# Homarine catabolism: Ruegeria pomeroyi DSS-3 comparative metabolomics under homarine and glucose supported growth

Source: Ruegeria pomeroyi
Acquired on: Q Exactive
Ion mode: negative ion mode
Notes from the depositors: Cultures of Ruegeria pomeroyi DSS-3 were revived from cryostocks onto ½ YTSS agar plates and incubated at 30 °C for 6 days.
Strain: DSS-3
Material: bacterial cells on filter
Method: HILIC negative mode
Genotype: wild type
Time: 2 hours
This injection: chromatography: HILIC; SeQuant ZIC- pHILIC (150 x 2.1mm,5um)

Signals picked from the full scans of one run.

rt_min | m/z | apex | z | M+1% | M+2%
19.40 | 185.082 | 4.0e4 | - | - | -
19.40 | 162.030 | 3.9e4 | - | - | -
19.42 | 200.057 | 5.3e4 | - | - | -
19.42 | 176.046 | 4.4e4 | - | - | -
19.42 | 248.973 | 4.2e4 | - | - | -
19.42 | 199.062 | 3.5e4 | - | - | -
19.42 | 141.066 | 3.4e4 | - | - | -
19.47 | 73.016 | 4.1e4 | - | - | -
19.47 | 229.084 | 4.0e4 | - | - | -
19.47 | 180.077 | 3.6e4 | - | - | -
19.47 | 172.970 | 3.6e4 | - | - | -
19.48 | 220.936 | 7.5e4 | - | - | -
19.48 | 61.005 | 4.7e4 | - | - | -
19.48 | 237.124 | 3.9e4 | - | - | -
19.48 | 183.067 | 3.6e4 | - | - | -
19.48 | 158.035 | 3.3e4 | - | - | -
19.50 | 197.957 | 5.4e4 | - | - | -
19.50 | 152.034 | 5.3e4 | - | - | -
19.50 | 88.987 | 4.4e4 | - | - | -
19.51 | 112.039 | 6.1e4 | - | - | -
19.51 | 158.046 | 4.4e4 | - | - | -
19.55 | 203.093 | 5.6e4 | - | - | -
19.58 | 194.939 | 4.6e4 | - | - | -
19.58 | 144.975 | 3.9e4 | - | - | -
19.58 | 61.010 | 3.7e4 | - | - | -
19.58 | 155.058 | 3.7e4 | - | - | -
19.63 | 61.017 | 1.2e5 | - | - | -
19.64 | 137.046 | 4.8e4 | - | - | -
19.64 | 164.983 | 4.1e4 | - | - | -
19.64 | 176.082 | 3.3e4 | - | - | -
19.66 | 61.017 | 1.6e5 | - | - | -
19.66 | 149.046 | 1.5e5 | - | - | -
19.66 | 156.056 | 5.0e4 | - | - | -
19.66 | 115.050 | 4.3e4 | - | - | -
19.66 | 85.039 | 3.8e4 | - | - | -
19.68 | 104.024 | 5.2e4 | - | - | -
19.68 | 228.089 | 4.9e4 | - | - | -
19.68 | 82.048 | 3.3e4 | - | - | -
19.69 | 66.008 | 2.7e5 | - | - | -
19.69 | 111.019 | 1.2e5 | - | - | -
